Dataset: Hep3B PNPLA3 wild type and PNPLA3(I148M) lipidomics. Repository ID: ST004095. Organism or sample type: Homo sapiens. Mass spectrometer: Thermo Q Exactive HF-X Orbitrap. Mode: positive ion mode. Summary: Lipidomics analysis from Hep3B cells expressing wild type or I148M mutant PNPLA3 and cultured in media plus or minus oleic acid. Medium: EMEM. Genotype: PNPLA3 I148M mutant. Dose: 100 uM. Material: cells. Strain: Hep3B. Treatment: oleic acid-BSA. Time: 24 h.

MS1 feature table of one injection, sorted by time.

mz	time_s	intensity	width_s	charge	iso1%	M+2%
1282.0201	814	6.7e5	5	1	113	-
1426.0907	814	5.3e5	5	-	-	-
822.6354	814	5.2e5	14	-	-	-
676.5259	815	8.0e5	7	1	68	-
818.5669	815	6.5e5	7	-	-	-
1451.1048	815	5.0e5	7	1	80	-
361.2733	816	1.7e6	8	1	32	-
680.4797	816	1.2e6	83	-	-	-
287.2365	816	9.2e5	6	-	-	-
703.6546	816	6.7e5	71	-	-	-
655.5653	816	6.3e5	12	1	61	-
330.2636	816	5.2e5	45	-	-	-
643.5291	817	5.9e6	8	1	46	14
803.6248	817	1.5e6	14	-	-	-
1308.0363	817	1.4e6	6	1	101	43
617.5499	817	1.1e6	9	-	-	-
625.5189	817	9.5e5	8	1	50	-
1518.1480	817	6.5e5	13	1	91	-
1389.0895	817	5.8e5	17	-	-	-
797.6201	817	5.2e5	9	-	-	-
1571.1806	817	4.9e5	8	-	-	-
1258.0182	818	3.1e6	6	1	90	38
591.5343	818	2.5e6	8	1	57	-
524.5398	818	2.4e6	5	1	31	-
754.5350	818	1.7e6	10	-	-	-
1483.9344	818	1.0e6	7	1	80	-
740.5561	818	8.2e5	13	-	-	-
1568.1528	818	5.4e5	5	-	-	-
800.5708	818	5.1e5	9	1	81	-
702.5424	819	6.8e6	10	1	41	11
629.5500	819	6.6e6	6	1	43	11
1132.7711	819	3.4e6	7	1	72	25
797.6544	819	2.1e6	19	1	52	-
1540.1304	819	1.6e6	6	1	91	55
860.6138	819	1.3e6	21	1	60	-
1149.7966	819	1.0e6	6	1	62	-
1502.1149	819	1.0e6	5	1	80	63
1466.9104	819	7.6e5	7	1	83	-
653.5498	819	6.2e5	6	-	-	-
1401.0880	819	5.1e5	25	1	93	71
1544.1617	820	1.1e6	8	1	102	-
1530.1432	820	9.0e5	7	1	88	-
1528.1297	820	6.4e5	8	1	87	-
1564.1317	820	6.3e5	6	-	-	-
1154.7523	820	6.2e5	6	-	-	-
1566.1449	820	6.1e5	7	-	-	-
792.5507	821	5.5e6	9	1	47	-
777.6094	821	3.6e6	21	1	14	-
1556.1628	821	8.9e5	11	1	81	-
774.6669	821	7.4e5	13	-	-	-
755.5390	821	6.9e5	13	-	-	-
780.9407	821	6.3e5	17	-	-	-
776.8616	821	5.7e5	6	-	-	-
1181.9866	822	5.4e6	8	1	77	30
728.5588	822	3.2e6	11	1	47	19
770.6038	822	3.1e6	21	-	-	-
313.2734	822	2.8e6	15	1	18	-
669.5450	822	2.7e6	8	1	43	18
1155.9707	822	2.2e6	5	1	96	33
766.5715	822	9.2e5	22	1	47	-
1363.0738	822	7.7e5	14	1	79	-
1197.9611	822	5.9e5	7	1	106	-
707.5006	822	3.2e6	6	1	57	17
1177.0297	822	8.7e5	5	-	-	-
1583.1786	822	5.5e5	9	-	-	-
387.2892	823	9.8e5	7	-	-	-
719.6495	823	7.3e5	54	-	-	-
1284.0339	824	1.1e6	8	1	97	48
700.6066	824	7.3e5	41	-	-	-
1390.0935	824	6.3e5	17	1	58	-
1323.8506	824	4.9e5	6	1	90	-
311.2578	825	6.7e6	13	1	26	-
1223.9773	825	1.1e6	6	1	85	53
868.6063	825	7.4e5	20	1	61	-
483.4084	825	4.9e5	63	-	-	-
575.5030	826	7.1e6	7	1	38	11
1263.8303	826	2.9e6	6	1	80	28
1203.0465	826	1.4e6	5	1	75	51
593.5135	826	1.1e6	7	1	34	-
771.6388	826	8.0e5	21	-	-	-
712.5873	827	1.1e6	6	1	54	-
717.5453	827	6.7e5	7	-	-	-
1280.8563	827	5.2e5	6	1	93	-
903.8197	827	5.1e5	7	-	-	-
774.5354	828	1.2e6	9	-	-	-
865.6509	829	5.7e6	23	1	34	8
540.4469	829	1.1e6	75	-	-	-
886.6285	829	5.5e5	8	1	74	-
795.6088	830	2.9e6	18	-	-	-
1482.9055	830	5.3e5	5	-	-	-
890.6374	830	9.4e5	9	1	60	-
804.5742	830	6.2e5	34	-	-	-
970.7195	831	7.2e5	6	1	52	-
794.6054	832	5.5e6	19	-	-	-
604.5059	832	9.3e5	6	1	50	-
824.6133	833	1.9e6	22	1	52	-
610.5859	833	1.8e6	6	1	46	-
1181.0390	833	1.8e6	6	1	83	34
1106.7553	833	1.6e6	7	1	53	25
842.5926	833	7.6e5	14	1	61	-
